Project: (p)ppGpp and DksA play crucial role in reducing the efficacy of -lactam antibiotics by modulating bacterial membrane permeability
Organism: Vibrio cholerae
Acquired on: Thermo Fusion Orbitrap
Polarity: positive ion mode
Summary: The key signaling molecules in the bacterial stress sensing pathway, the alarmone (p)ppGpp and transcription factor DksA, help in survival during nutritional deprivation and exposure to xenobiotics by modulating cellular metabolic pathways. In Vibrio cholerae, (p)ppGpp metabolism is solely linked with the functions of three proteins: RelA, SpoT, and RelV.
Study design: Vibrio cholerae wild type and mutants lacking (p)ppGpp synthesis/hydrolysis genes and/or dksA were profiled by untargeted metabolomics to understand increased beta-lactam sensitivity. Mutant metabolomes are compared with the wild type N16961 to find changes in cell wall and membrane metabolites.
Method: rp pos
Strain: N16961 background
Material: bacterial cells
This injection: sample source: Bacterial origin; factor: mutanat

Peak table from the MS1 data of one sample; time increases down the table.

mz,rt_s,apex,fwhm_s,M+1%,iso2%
332.280,607,4.0e4,16,-,-
237.185,607,3.7e4,12,-,-
736.504,607,2.0e4,39,-,-
251.201,607,1.8e4,21,-,-
773.521,607,1.1e4,35,-,-
313.199,607,1.0e4,39,-,-
281.172,609,4.8e4,9,-,-
340.358,609,4.6e4,19,26,-
259.190,609,2.7e4,14,-,-
568.566,609,2.3e4,58,-,-
573.907,609,2.2e4,14,-,-
706.502,609,2.2e4,25,-,-
734.471,609,2.0e4,46,-,-
737.509,609,1.6e4,30,-,-
279.232,609,1.5e4,55,-,-
265.177,611,4.0e4,9,-,-
750.537,611,3.9e4,51,-,-
521.456,611,3.2e4,64,32,-
591.496,611,3.0e4,55,-,-
551.894,611,2.5e4,16,77,-
320.292,611,2.1e4,7,-,-
272.204,611,1.8e4,27,-,-
98.984,611,1.7e4,7,-,-
554.372,611,1.4e4,12,-,-
312.197,611,1.3e4,42,-,-
656.426,611,1.2e4,18,-,-
282.279,611,9.1e3,12,-,-
261.185,612,2.0e4,14,-,-
612.593,612,1.9e4,34,-,-
670.468,612,1.6e4,11,-,-
667.431,612,1.6e4,28,-,-
605.550,612,1.3e4,37,-,-
549.416,612,1.3e4,11,-,-
737.006,612,9.9e3,34,-,-
337.136,614,4.9e4,5,-,-
217.159,614,4.0e4,11,-,-
181.050,614,3.4e4,7,-,-
645.449,614,3.3e4,37,-,-
529.880,614,2.9e4,12,-,-
352.248,614,2.8e4,9,-,-
